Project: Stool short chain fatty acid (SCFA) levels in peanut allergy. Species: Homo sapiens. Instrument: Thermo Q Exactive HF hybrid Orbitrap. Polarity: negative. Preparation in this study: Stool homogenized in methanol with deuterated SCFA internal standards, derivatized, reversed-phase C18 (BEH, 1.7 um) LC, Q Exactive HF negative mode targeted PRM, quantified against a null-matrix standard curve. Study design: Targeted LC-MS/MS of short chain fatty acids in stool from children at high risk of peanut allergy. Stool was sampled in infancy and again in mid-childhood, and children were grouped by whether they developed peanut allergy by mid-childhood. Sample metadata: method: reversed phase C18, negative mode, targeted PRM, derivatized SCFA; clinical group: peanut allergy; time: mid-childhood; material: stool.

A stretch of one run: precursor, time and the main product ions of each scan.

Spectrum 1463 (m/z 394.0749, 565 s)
61.987:999 74.986:40 122.024:163 137.034:206 326.186:64 331.079:286 384.208:43

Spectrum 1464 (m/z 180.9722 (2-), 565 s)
92.992:333 112.984:840 136.982:999 180.972:218

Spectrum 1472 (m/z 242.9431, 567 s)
118.965:46 146.960:698 174.955:999

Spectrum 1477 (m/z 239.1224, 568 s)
71.068:13 107.036:16 122.024:26 137.034:339 150.018:11 151.050:27 152.045:198 164.058:13 178.025:15 196.116:122 221.112:19 239.122:999

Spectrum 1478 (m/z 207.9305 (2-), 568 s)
57.176:65 87.924:827 102.495:68 103.919:999 104.926:148 105.935:108 106.942:88 108.768:74 118.942:68 123.945:161 132.398:67 165.065:75 179.935:188 192.299:75

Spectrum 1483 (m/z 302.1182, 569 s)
61.987:999

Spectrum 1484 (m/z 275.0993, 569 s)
137.034:99 152.045:82 196.116:44 239.122:999

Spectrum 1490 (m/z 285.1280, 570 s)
63.382:87 68.276:84 68.773:90 71.822:110 87.601:105 91.269:84 92.877:100 98.645:89 203.009:101 218.398:235 232.545:93 239.122:999

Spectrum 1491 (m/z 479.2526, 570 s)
137.034:105 152.045:94 196.115:64 239.122:999 239.150:51

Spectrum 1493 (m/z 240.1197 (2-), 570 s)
108.040:45 122.023:62 123.027:66 137.034:924 138.038:999 151.050:58 152.044:501 153.049:619 165.061:47 179.028:45 193.125:58 196.116:81 197.120:637 222.115:111

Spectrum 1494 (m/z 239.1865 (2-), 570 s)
71.068:47 106.028:36 107.036:61 122.024:72 137.034:999 150.018:33 151.050:77 152.045:634 178.025:52 196.116:373 221.112:54

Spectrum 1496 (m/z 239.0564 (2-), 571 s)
71.068:41 106.028:34 107.036:57 122.023:74 137.034:999 150.018:38 151.050:91 152.045:619 164.057:40 178.025:43 196.116:377 221.111:55

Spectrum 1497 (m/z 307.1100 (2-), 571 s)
137.034:107 152.045:81 196.116:48 239.122:999

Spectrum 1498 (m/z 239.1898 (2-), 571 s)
71.068:35 106.028:32 107.036:39 122.024:69 137.034:999 151.050:89 152.045:634 178.024:32 196.116:345 221.112:59

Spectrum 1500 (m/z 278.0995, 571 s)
50.958:51 72.101:46 137.034:66 240.126:999 264.778:50

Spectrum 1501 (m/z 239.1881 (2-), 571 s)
71.068:34 107.037:37 122.023:54 137.034:999 151.050:66 152.045:616 164.058:32 178.024:34 196.116:324 221.111:49

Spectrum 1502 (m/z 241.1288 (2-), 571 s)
108.040:7 124.029:8 137.034:75 138.038:86 139.039:121 152.045:48 153.049:46 154.050:90 196.116:13 197.120:9 197.153:18 198.122:81 223.116:11 241.127:999

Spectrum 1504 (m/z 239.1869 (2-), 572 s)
71.068:45 106.029:32 107.036:45 122.023:90 137.034:999 150.019:31 151.050:76 152.045:572 178.025:30 196.116:362 221.111:56

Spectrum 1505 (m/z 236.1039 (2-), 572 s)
107.036:19 122.023:28 137.034:361 151.050:26 152.045:203 164.058:16 178.025:13 193.097:128 218.092:17 236.103:999

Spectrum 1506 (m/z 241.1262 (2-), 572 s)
71.068:8 137.034:85 138.038:83 139.039:124 152.044:33 153.049:45 154.050:76 194.127:8 196.116:17 197.118:11 197.154:34 198.122:75 223.118:17 241.128:999

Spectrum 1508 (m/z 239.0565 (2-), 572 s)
71.068:34 106.028:32 107.036:48 122.023:57 137.034:999 150.018:31 151.050:97 152.045:586 164.057:36 178.024:30 196.116:330 221.112:59

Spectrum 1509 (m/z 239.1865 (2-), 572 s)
71.068:36 106.028:39 107.036:35 122.023:60 137.034:999 150.018:33 151.050:83 152.045:570 178.024:32 196.116:286 221.111:55

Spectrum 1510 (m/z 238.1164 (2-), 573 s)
61.480:12 71.839:15 76.571:12 91.267:12 122.023:23 137.034:363 151.050:34 152.045:218 164.058:19 178.025:28 195.110:94 196.115:18 220.105:16 238.116:999

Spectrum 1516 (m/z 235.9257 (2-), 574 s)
87.924:240 88.932:70 90.947:46 101.939:43 102.947:141 103.919:393 122.023:64 137.034:999 145.930:68 146.938:135 151.050:87 152.045:577 190.927:54 193.098:334

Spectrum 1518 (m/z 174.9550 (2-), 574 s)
118.965:200 146.960:999 174.955:90

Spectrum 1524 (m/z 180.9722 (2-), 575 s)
92.993:337 112.984:866 136.982:999 180.972:260

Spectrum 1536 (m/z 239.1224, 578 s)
107.037:15 122.023:24 137.034:333 151.050:23 152.045:197 164.058:11 178.025:13 195.138:27 196.116:114 221.112:16 239.122:999

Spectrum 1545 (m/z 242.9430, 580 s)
118.965:48 146.960:615 174.955:999

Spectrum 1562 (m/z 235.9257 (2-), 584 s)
87.924:537 88.932:109 90.948:87 101.940:102 102.948:330 103.919:999 104.927:49 106.942:111 123.945:81 137.035:53 145.929:74 146.938:355 164.930:110 190.928:106

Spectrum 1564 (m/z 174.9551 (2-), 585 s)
118.965:212 146.960:999 174.955:95
